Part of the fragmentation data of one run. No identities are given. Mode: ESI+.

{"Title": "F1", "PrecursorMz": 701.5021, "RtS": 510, "peak_mz": [133.090, 327.235, 337.116, 365.147, 389.267, 409.286, 467.328, 525.370, 697.956, 698.478, 698.524, 698.989, 699.486, 701.500], "abundance": [40, 37, 49, 74, 32, 41, 46, 48, 44, 59, 55, 37, 226, 999]}

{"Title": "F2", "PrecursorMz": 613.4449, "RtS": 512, "peak_mz": [309.289, 317.182, 328.244, 545.364, 561.372, 609.925, 610.397, 610.436, 610.520, 611.329, 611.427, 611.513, 611.922, 613.445], "abundance": [8, 21, 9, 10, 8, 9, 9, 28, 10, 12, 85, 12, 44, 999]}

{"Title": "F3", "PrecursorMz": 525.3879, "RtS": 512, "peak_mz": [210.086, 211.100, 313.279, 355.292, 463.329, 485.346, 522.364, 523.311, 523.374, 523.446, 525.390], "abundance": [18, 120, 37, 20, 20, 23, 54, 34, 551, 19, 999]}

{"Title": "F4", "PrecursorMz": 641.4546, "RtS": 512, "peak_mz": [117.093, 175.140, 177.121, 305.165, 325.209, 337.109, 637.916, 638.433, 638.930, 639.331, 639.444, 639.548, 639.937, 641.454], "abundance": [10, 11, 9, 51, 28, 39, 9, 39, 20, 11, 72, 12, 9, 999]}

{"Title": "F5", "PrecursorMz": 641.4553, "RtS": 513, "peak_mz": [305.164, 306.161, 325.206, 337.117, 338.116, 371.255, 472.278, 637.935, 638.444, 638.526, 638.942, 639.448, 639.880, 641.455], "abundance": [36, 9, 32, 15, 5, 6, 6, 12, 29, 11, 12, 49, 10, 999]}

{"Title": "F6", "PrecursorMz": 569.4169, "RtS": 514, "peak_mz": [300.895, 399.323, 566.406, 566.456, 567.310, 567.366, 567.402, 567.869, 569.419], "abundance": [14, 17, 24, 17, 13, 37, 38, 12, 999]}

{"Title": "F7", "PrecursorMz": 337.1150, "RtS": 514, "peak_mz": [335.192, 337.115], "abundance": [106, 999]}

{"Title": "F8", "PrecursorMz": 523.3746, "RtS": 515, "peak_mz": [209.086, 211.103, 265.114, 267.126, 309.286, 313.283, 483.353, 520.280, 520.389, 520.502, 521.360, 523.374], "abundance": [57, 60, 26, 25, 23, 42, 23, 16, 17, 18, 450, 999]}

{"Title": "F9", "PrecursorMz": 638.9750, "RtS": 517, "peak_mz": [117.092, 305.168, 325.208, 337.114, 505.345, 563.392, 571.414, 572.398, 635.429, 635.503, 636.447, 636.506, 637.350, 637.432], "abundance": [349, 451, 641, 438, 256, 229, 534, 222, 625, 561, 534, 686, 220, 999]}

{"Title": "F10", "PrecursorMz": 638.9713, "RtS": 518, "peak_mz": [158.136, 199.136, 305.169, 325.210, 331.220, 337.116, 365.149, 389.266, 571.413, 621.435, 635.453, 636.438, 636.507, 637.456], "abundance": [207, 186, 488, 999, 209, 745, 207, 290, 635, 188, 784, 668, 447, 999]}

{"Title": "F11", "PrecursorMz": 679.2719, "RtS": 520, "peak_mz": [337.115, 338.120, 365.147, 366.151, 367.153, 675.485, 675.970, 676.474, 676.968, 677.468], "abundance": [470, 90, 999, 267, 40, 40, 72, 61, 37, 181]}

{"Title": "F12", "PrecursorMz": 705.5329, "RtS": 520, "peak_mz": [186.128, 337.110, 365.102, 365.150, 366.153, 497.341, 542.455, 702.497, 702.535, 702.978, 703.508, 703.968, 705.532], "abundance": [15, 34, 22, 218, 66, 13, 34, 51, 46, 15, 143, 16, 999]}

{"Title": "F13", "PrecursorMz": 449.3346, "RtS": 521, "peak_mz": [446.320, 447.253, 447.321, 449.337], "abundance": [105, 59, 131, 999]}

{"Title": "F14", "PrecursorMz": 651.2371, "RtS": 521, "peak_mz": [337.114, 338.117, 339.120, 648.446, 648.950, 649.448], "abundance": [999, 210, 31, 67, 36, 57]}

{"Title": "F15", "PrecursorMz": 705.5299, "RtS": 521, "peak_mz": [140.075, 158.085, 337.118, 365.147, 366.148, 496.343, 540.481, 542.456, 543.459, 670.478, 702.481, 702.527, 703.495, 705.531], "abundance": [25, 33, 30, 180, 49, 16, 18, 116, 40, 22, 27, 56, 84, 999]}

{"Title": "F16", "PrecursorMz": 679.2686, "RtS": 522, "peak_mz": [337.114, 338.117, 365.147, 366.152, 367.153, 675.478, 675.968, 676.471, 676.965, 677.471], "abundance": [416, 93, 999, 186, 30, 49, 97, 55, 42, 171]}

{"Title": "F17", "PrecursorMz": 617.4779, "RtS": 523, "peak_mz": [317.180, 331.963, 393.984, 415.987, 456.001, 476.006, 477.998, 540.024, 558.032, 614.456, 615.410, 615.457, 615.912, 617.475], "abundance": [54, 20, 22, 19, 23, 27, 43, 105, 39, 29, 83, 125, 15, 999]}

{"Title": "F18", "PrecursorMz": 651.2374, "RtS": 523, "peak_mz": [337.114, 338.118, 339.118, 648.446, 648.948, 649.448], "abundance": [999, 264, 31, 56, 33, 55]}

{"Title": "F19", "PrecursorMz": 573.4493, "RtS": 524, "peak_mz": [261.115, 337.118, 365.148, 460.821, 570.409, 570.456, 571.392, 571.433, 571.882, 573.448], "abundance": [15, 25, 24, 9, 14, 10, 43, 72, 15, 999]}

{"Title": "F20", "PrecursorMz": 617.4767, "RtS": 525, "peak_mz": [317.180, 331.965, 337.114, 393.983, 413.988, 455.996, 476.008, 478.007, 540.022, 558.033, 614.482, 615.436, 615.469, 617.478], "abundance": [29, 12, 30, 23, 21, 16, 12, 39, 76, 28, 36, 68, 68, 999]}

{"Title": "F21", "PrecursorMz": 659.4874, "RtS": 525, "peak_mz": [89.063, 117.093, 175.134, 246.178, 305.169, 337.099, 447.310, 505.347, 656.446, 656.487, 656.961, 657.440, 657.505, 659.491], "abundance": [68, 85, 58, 58, 278, 62, 105, 87, 204, 126, 89, 242, 999, 423]}

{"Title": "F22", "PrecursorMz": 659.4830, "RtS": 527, "peak_mz": [117.095, 175.138, 305.164, 337.118, 385.249, 389.261, 447.310, 505.343, 621.429, 656.468, 657.340, 657.383, 657.504, 659.487], "abundance": [147, 70, 264, 78, 68, 82, 167, 106, 84, 224, 62, 95, 999, 344]}

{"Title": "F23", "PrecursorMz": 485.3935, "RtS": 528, "peak_mz": [300.895, 443.302, 482.438, 483.378, 485.396], "abundance": [13, 13, 19, 71, 999]}

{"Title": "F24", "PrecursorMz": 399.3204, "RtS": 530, "peak_mz": [337.119, 397.338, 399.320], "abundance": [49, 401, 999]}

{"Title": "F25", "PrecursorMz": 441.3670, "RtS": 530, "peak_mz": [421.346, 425.349, 438.352, 438.403, 439.368, 441.367], "abundance": [20, 22, 38, 17, 56, 999]}

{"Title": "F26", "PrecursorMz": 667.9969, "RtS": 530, "peak_mz": [175.141, 331.216, 365.142, 389.263, 407.214, 505.350, 524.517, 525.520, 664.488, 664.944, 665.454, 665.512, 665.959, 666.456], "abundance": [112, 109, 108, 164, 107, 138, 328, 121, 125, 128, 345, 999, 115, 211]}

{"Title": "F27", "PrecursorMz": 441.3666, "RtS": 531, "peak_mz": [107.088, 133.107, 137.135, 425.355, 426.352, 438.358, 439.361, 441.367], "abundance": [21, 22, 18, 25, 17, 128, 48, 999]}

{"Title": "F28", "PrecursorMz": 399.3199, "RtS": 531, "peak_mz": [397.253, 397.340, 399.320], "abundance": [29, 651, 999]}

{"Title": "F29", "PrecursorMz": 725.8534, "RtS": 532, "peak_mz": [337.114, 365.141, 438.301, 438.806, 447.307, 459.335, 496.343, 593.340, 679.483, 706.505, 722.517, 723.412, 723.505, 725.851], "abundance": [30, 24, 33, 32, 23, 24, 29, 27, 22, 22, 32, 48, 113, 999]}

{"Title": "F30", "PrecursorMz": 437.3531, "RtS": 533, "peak_mz": [95.089, 109.103, 121.105, 133.106, 135.121, 137.135, 163.153, 189.169, 233.191, 235.179, 287.243, 419.346, 435.283, 437.354], "abundance": [41, 41, 45, 39, 72, 36, 37, 40, 43, 60, 92, 43, 70, 999]}

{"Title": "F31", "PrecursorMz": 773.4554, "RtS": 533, "peak_mz": [337.114, 338.117, 459.336, 460.339, 461.340, 771.525], "abundance": [311, 60, 999, 300, 61, 33]}

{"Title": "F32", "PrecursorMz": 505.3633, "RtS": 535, "peak_mz": [249.118, 437.356, 460.336, 461.343, 462.346, 463.354, 481.377, 502.386, 502.860, 503.293, 503.372, 503.424, 505.362], "abundance": [30, 35, 40, 184, 42, 46, 57, 46, 29, 32, 91, 49, 999]}

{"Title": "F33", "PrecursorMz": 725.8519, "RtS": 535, "peak_mz": [337.115, 351.233, 389.266, 409.281, 438.303, 496.355, 525.365, 679.480, 706.499, 722.407, 722.526, 723.411, 723.509, 725.852], "abundance": [31, 22, 20, 27, 31, 24, 27, 20, 24, 25, 23, 41, 71, 999]}

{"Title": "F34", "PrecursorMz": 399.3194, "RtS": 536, "peak_mz": [93.072, 95.094, 119.090, 159.122, 163.114, 175.118, 229.166, 383.344, 384.344, 397.302, 399.319], "abundance": [27, 37, 41, 89, 37, 34, 27, 66, 26, 32, 999]}

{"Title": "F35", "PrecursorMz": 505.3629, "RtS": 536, "peak_mz": [461.340, 463.366, 481.383, 502.362, 502.868, 503.361, 505.364], "abundance": [56, 125, 58, 60, 32, 98, 999]}

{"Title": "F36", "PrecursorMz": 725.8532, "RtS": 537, "peak_mz": [337.120, 389.267, 447.303, 467.328, 496.345, 593.344, 679.484, 706.510, 706.842, 722.505, 722.554, 723.420, 723.511, 725.853], "abundance": [18, 25, 24, 21, 24, 18, 36, 24, 18, 32, 32, 34, 93, 999]}

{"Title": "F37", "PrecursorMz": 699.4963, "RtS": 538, "peak_mz": [226.956, 311.309, 349.191, 389.263, 401.246, 447.303, 696.474, 696.532, 696.570, 696.980, 697.477, 697.537, 697.978, 699.496], "abundance": [11, 11, 23, 15, 10, 21, 27, 11, 13, 18, 54, 27, 16, 999]}

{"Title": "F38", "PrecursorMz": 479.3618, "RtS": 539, "peak_mz": [476.342, 477.346, 477.411, 479.362], "abundance": [42, 647, 51, 999]}

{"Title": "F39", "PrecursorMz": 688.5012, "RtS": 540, "peak_mz": [117.096, 233.182, 313.210, 371.257, 389.261, 435.216, 447.303, 505.369, 563.391, 621.433, 679.471, 685.497, 686.471, 686.972], "abundance": [100, 77, 78, 62, 86, 52, 168, 125, 90, 105, 53, 296, 999, 681]}

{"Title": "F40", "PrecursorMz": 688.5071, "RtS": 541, "peak_mz": [117.091, 157.107, 175.138, 209.086, 331.222, 389.262, 447.304, 505.362, 563.393, 685.469, 685.506, 686.470, 686.971, 688.504], "abundance": [123, 75, 137, 121, 104, 175, 161, 161, 125, 293, 260, 999, 621, 244]}

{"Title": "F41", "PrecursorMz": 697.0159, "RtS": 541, "peak_mz": [117.094, 157.107, 186.128, 233.181, 349.196, 437.226, 447.305, 505.357, 506.363, 693.405, 693.472, 694.478, 694.579, 695.490], "abundance": [116, 79, 91, 81, 70, 111, 101, 142, 81, 79, 999, 642, 124, 520]}

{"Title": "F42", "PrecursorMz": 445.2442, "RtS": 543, "peak_mz": [179.073, 259.040, 315.108, 333.121, 389.183, 443.261, 443.346, 445.245], "abundance": [68, 31, 74, 30, 88, 38, 999, 282]}

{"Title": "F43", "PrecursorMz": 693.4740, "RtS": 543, "peak_mz": [117.098, 157.110, 226.955, 389.260, 437.227, 505.361, 506.362, 563.400, 689.510, 689.972, 690.481, 690.974, 691.490, 693.471], "abundance": [79, 52, 54, 154, 148, 213, 63, 69, 52, 191, 297, 68, 575, 999]}

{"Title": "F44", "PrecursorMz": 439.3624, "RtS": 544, "peak_mz": [95.089, 119.089, 121.108, 133.106, 175.156, 189.170, 219.145, 233.202, 287.242, 301.229, 436.404, 437.337, 437.410, 439.366], "abundance": [44, 41, 48, 70, 55, 36, 46, 42, 37, 42, 542, 37, 265, 999]}

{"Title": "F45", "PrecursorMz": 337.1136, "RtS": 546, "peak_mz": [335.191, 337.114], "abundance": [117, 999]}

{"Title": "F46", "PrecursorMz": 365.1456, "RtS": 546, "peak_mz": [90.979, 158.970, 226.957, 243.106, 365.146], "abundance": [160, 81, 31, 57, 999]}

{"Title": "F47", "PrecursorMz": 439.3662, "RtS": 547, "peak_mz": [135.120, 163.121, 177.172, 191.115, 287.242, 301.223, 436.404, 437.353, 437.409, 439.368], "abundance": [53, 48, 36, 40, 45, 54, 616, 82, 400, 999]}

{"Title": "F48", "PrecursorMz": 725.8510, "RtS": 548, "peak_mz": [389.261, 409.279, 438.301, 447.304, 467.823, 496.343, 525.363, 593.347, 599.441, 621.342, 679.472, 723.407, 723.515, 725.852], "abundance": [13, 28, 23, 21, 17, 17, 14, 22, 31, 27, 17, 61, 33, 999]}

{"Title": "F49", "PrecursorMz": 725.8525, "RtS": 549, "peak_mz": [117.095, 409.279, 447.301, 467.322, 496.345, 505.347, 554.388, 593.345, 599.444, 600.447, 621.342, 723.412, 723.514, 725.852], "abundance": [22, 23, 18, 21, 22, 21, 18, 28, 24, 20, 34, 41, 40, 999]}

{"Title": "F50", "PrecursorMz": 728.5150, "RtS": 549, "peak_mz": [724.986, 725.516, 725.852, 726.185, 726.520, 726.857, 728.517], "abundance": [57, 907, 999, 771, 378, 140, 634]}

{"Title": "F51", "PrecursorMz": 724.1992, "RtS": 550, "peak_mz": [117.095, 371.252, 409.276, 438.299, 447.303, 467.323, 505.348, 563.388, 593.341, 599.437, 621.336, 679.478, 721.511, 722.498], "abundance": [451, 414, 414, 439, 507, 685, 494, 402, 747, 660, 952, 505, 999, 635]}

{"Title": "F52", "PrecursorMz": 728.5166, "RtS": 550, "peak_mz": [724.987, 725.516, 725.851, 726.185, 726.519, 726.856, 728.518], "abundance": [48, 770, 885, 627, 318, 141, 999]}

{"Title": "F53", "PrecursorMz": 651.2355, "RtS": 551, "peak_mz": [337.113, 338.117, 648.460, 649.345, 649.454], "abundance": [999, 227, 57, 195, 66]}

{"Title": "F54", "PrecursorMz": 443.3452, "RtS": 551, "peak_mz": [187.044, 259.037, 315.105, 441.328, 443.346], "abundance": [73, 55, 44, 107, 999]}

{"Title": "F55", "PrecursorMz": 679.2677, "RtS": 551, "peak_mz": [337.114, 338.118, 365.146, 366.148, 538.533, 676.480, 677.484], "abundance": [587, 166, 999, 219, 38, 77, 98]}

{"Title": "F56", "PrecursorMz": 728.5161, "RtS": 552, "peak_mz": [724.988, 725.516, 725.851, 726.185, 726.520, 726.853, 728.517], "abundance": [20, 504, 565, 379, 205, 93, 999]}

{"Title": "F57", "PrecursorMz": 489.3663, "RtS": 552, "peak_mz": [158.969, 165.097, 233.121, 234.125, 235.138, 240.925, 486.375, 487.372, 489.364], "abundance": [45, 52, 888, 67, 134, 120, 73, 999, 488]}

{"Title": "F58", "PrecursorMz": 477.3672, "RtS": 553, "peak_mz": [363.178, 474.366, 475.320, 477.368], "abundance": [28, 28, 34, 999]}

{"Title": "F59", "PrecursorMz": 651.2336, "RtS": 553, "peak_mz": [337.113, 338.117, 648.465, 649.343, 649.466], "abundance": [999, 225, 46, 325, 52]}

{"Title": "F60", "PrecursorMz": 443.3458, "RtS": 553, "peak_mz": [259.045, 389.180, 441.329, 443.346], "abundance": [52, 133, 58, 999]}

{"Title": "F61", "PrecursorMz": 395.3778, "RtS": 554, "peak_mz": [81.072, 95.088, 105.073, 131.089, 133.105, 135.120, 145.106, 147.121, 157.106, 159.122, 160.126, 173.138, 213.171, 395.377], "abundance": [279, 266, 240, 208, 477, 161, 988, 498, 202, 999, 198, 254, 177, 718]}

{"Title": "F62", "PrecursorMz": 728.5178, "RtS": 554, "peak_mz": [337.115, 725.517, 725.852, 726.185, 726.520, 726.854, 728.517], "abundance": [70, 496, 579, 420, 194, 81, 999]}

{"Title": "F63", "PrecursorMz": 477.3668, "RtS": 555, "peak_mz": [305.141, 362.205, 462.422, 474.424, 475.329, 475.369, 475.422, 477.367], "abundance": [18, 19, 17, 19, 17, 23, 20, 999]}

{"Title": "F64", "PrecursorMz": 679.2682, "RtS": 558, "peak_mz": [337.113, 338.118, 365.146, 366.149, 367.152, 538.533, 676.495, 677.487], "abundance": [505, 100, 999, 280, 45, 65, 41, 115]}

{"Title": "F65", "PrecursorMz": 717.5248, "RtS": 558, "peak_mz": [380.259, 389.261, 409.277, 438.297, 438.804, 447.306, 467.319, 496.344, 505.349, 554.384, 713.995, 714.483, 714.997, 715.549], "abundance": [212, 355, 387, 351, 197, 248, 325, 214, 182, 185, 404, 362, 175, 999]}

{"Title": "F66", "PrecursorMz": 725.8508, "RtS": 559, "peak_mz": [117.094, 380.254, 389.260, 409.280, 438.297, 447.307, 467.320, 496.341, 505.349, 667.348, 679.476, 723.410, 723.529, 725.851], "abundance": [15, 12, 11, 14, 17, 15, 20, 15, 17, 25, 16, 111, 20, 999]}

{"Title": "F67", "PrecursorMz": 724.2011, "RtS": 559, "peak_mz": [117.094, 337.112, 371.247, 380.252, 409.277, 438.300, 467.320, 496.344, 563.390, 667.348, 679.480, 721.425, 721.517, 722.504], "abundance": [399, 465, 441, 526, 692, 479, 722, 415, 404, 999, 485, 424, 471, 500]}

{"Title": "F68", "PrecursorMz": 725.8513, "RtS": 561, "peak_mz": [117.095, 389.260, 409.279, 438.298, 467.324, 496.344, 496.842, 505.345, 525.364, 667.343, 679.479, 723.413, 723.521, 725.851], "abundance": [11, 11, 14, 17, 18, 15, 12, 12, 12, 11, 10, 67, 15, 999]}

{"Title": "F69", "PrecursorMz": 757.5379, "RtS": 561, "peak_mz": [117.095, 175.138, 186.130, 226.960, 365.144, 389.261, 445.246, 447.303, 505.353, 754.009, 754.525, 755.017, 755.581, 757.539], "abundance": [7, 9, 7, 7, 9, 6, 11, 8, 7, 9, 56, 7, 54, 999]}

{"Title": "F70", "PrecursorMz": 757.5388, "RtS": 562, "peak_mz": [117.093, 337.118, 389.260, 445.243, 447.306, 457.324, 505.345, 563.396, 621.437, 679.483, 754.015, 754.524, 755.579, 757.538], "abundance": [9, 6, 8, 11, 13, 8, 8, 6, 7, 6, 5, 18, 35, 999]}

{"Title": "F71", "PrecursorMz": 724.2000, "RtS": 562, "peak_mz": [380.255, 389.259, 409.276, 438.301, 447.304, 467.321, 496.343, 496.841, 505.343, 554.384, 583.410, 667.346, 679.472, 721.513], "abundance": [587, 477, 639, 627, 671, 999, 602, 465, 775, 502, 459, 683, 478, 801]}

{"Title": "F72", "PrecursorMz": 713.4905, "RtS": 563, "peak_mz": [117.095, 313.209, 380.256, 409.283, 409.784, 438.296, 467.322, 679.470, 710.442, 710.550, 710.988, 711.499, 711.554, 713.495], "abundance": [91, 62, 55, 93, 52, 103, 103, 51, 77, 76, 52, 122, 251, 999]}

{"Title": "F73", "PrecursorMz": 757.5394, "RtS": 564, "peak_mz": [117.093, 389.259, 445.245, 447.302, 457.324, 505.344, 563.391, 621.438, 754.530, 755.584, 757.539], "abundance": [8, 6, 6, 9, 14, 7, 7, 5, 6, 33, 999]}

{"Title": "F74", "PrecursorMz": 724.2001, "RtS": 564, "peak_mz": [380.255, 389.265, 409.280, 438.302, 438.804, 447.300, 467.326, 496.341, 505.347, 525.362, 621.436, 679.475, 721.506, 722.500], "abundance": [682, 655, 999, 719, 486, 608, 621, 623, 543, 793, 616, 463, 720, 462]}

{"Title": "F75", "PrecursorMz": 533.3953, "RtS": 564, "peak_mz": [128.109, 249.117, 250.116, 530.410, 530.517, 531.292, 531.402, 533.394], "abundance": [12, 22, 13, 13, 12, 12, 302, 999]}

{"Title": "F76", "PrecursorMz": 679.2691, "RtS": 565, "peak_mz": [337.113, 338.117, 365.146, 366.149, 367.152, 676.482, 676.517, 677.481], "abundance": [501, 138, 999, 285, 41, 44, 37, 225]}

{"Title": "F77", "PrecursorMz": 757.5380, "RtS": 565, "peak_mz": [117.094, 175.138, 337.114, 389.257, 447.306, 457.323, 505.347, 621.436, 754.571, 755.580, 757.538], "abundance": [6, 6, 6, 6, 8, 7, 7, 6, 5, 19, 999]}

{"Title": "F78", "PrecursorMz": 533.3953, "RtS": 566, "peak_mz": [226.955, 249.112, 250.121, 275.122, 530.401, 530.884, 531.399, 533.394], "abundance": [15, 17, 11, 9, 11, 10, 229, 999]}

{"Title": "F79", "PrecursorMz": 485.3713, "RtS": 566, "peak_mz": [464.431, 482.410, 483.301, 483.391, 485.375], "abundance": [83, 64, 67, 172, 999]}

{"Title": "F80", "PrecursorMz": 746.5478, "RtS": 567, "peak_mz": [389.257, 447.301, 563.384, 679.475, 725.515, 725.849, 726.185, 726.520, 726.856, 743.521, 743.574, 744.532, 744.866, 746.540], "abundance": [86, 66, 80, 84, 999, 956, 638, 255, 123, 125, 83, 117, 92, 70]}

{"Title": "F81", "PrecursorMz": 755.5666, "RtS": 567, "peak_mz": [117.094, 175.138, 186.132, 337.112, 389.261, 447.303, 457.328, 505.342, 563.388, 621.432, 679.479, 752.537, 753.507, 753.566], "abundance": [285, 273, 241, 283, 297, 380, 486, 355, 270, 239, 280, 327, 368, 999]}

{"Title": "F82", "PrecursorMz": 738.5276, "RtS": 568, "peak_mz": [117.096, 389.260, 409.281, 438.297, 447.304, 467.322, 496.348, 525.368, 621.437, 679.477, 680.483, 735.508, 736.010, 736.548], "abundance": [192, 164, 156, 194, 342, 165, 209, 183, 165, 200, 153, 669, 311, 999]}

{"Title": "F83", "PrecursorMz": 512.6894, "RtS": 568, "peak_mz": [158.968, 509.320, 512.688], "abundance": [494, 645, 999]}

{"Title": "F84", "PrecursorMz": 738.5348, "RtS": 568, "peak_mz": [117.094, 389.259, 409.276, 438.299, 447.302, 467.321, 505.347, 563.391, 621.433, 679.480, 735.509, 736.004, 736.549, 738.540], "abundance": [179, 236, 157, 241, 192, 178, 200, 162, 211, 195, 511, 342, 999, 227]}

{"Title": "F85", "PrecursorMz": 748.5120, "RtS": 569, "peak_mz": [117.094, 337.114, 447.303, 505.344, 563.391, 725.517, 725.851, 726.185, 726.520, 726.864, 744.868, 745.198, 745.553, 746.555], "abundance": [52, 103, 92, 68, 50, 958, 999, 517, 364, 150, 66, 107, 143, 76]}

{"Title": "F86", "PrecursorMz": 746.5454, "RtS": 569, "peak_mz": [505.349, 543.417, 725.515, 725.852, 726.184, 726.520, 726.853, 743.016, 743.529, 744.016, 744.516, 744.591, 744.862, 746.555], "abundance": [42, 42, 999, 977, 646, 320, 122, 112, 150, 60, 82, 43, 93, 54]}

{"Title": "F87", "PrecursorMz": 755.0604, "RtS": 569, "peak_mz": [117.096, 337.115, 389.258, 447.301, 457.329, 458.325, 505.351, 563.392, 621.430, 725.853, 737.523, 751.538, 752.536, 753.004], "abundance": [513, 999, 299, 341, 798, 249, 287, 463, 309, 316, 267, 951, 662, 244]}

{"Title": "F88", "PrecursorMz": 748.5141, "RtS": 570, "peak_mz": [337.113, 389.261, 447.310, 563.395, 725.516, 725.850, 726.184, 726.516, 726.850, 727.188, 744.861, 745.198, 745.543, 746.558], "abundance": [39, 32, 37, 32, 877, 999, 603, 342, 105, 45, 102, 130, 132, 55]}

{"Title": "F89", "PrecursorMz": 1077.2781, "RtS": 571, "peak_mz": [99.084, 157.121, 233.184, 244.177, 337.117, 795.560, 911.651, 1074.818, 1077.278], "abundance": [14, 17, 16, 17, 20, 24, 25, 16, 999]}

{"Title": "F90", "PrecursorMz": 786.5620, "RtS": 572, "peak_mz": [260.240, 337.114, 365.144, 588.549, 757.533, 758.038, 783.608, 783.890, 784.042, 784.230, 784.283, 784.548, 784.614, 786.560], "abundance": [21, 25, 49, 21, 40, 29, 160, 40, 36, 22, 23, 47, 93, 999]}

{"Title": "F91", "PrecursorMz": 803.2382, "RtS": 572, "peak_mz": [337.115, 365.144, 366.151, 389.263, 501.357, 736.569, 737.544, 738.528, 799.607, 800.215, 800.606, 801.570, 801.614, 803.241], "abundance": [21, 132, 28, 22, 51, 37, 25, 26, 102, 26, 93, 106, 90, 999]}

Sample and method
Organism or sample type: Homo sapiens
Mass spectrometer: impact
Sample: material: feces; extract: methanol-water (1:1); clinical group: type 1 diabetes; method: C18 reverse phase, positive ESI, Bruker Maxis Impact
Data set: SEED Grants - - Fecal
Tags: GNPS, SEED Grants, Metabolomics, Fecal
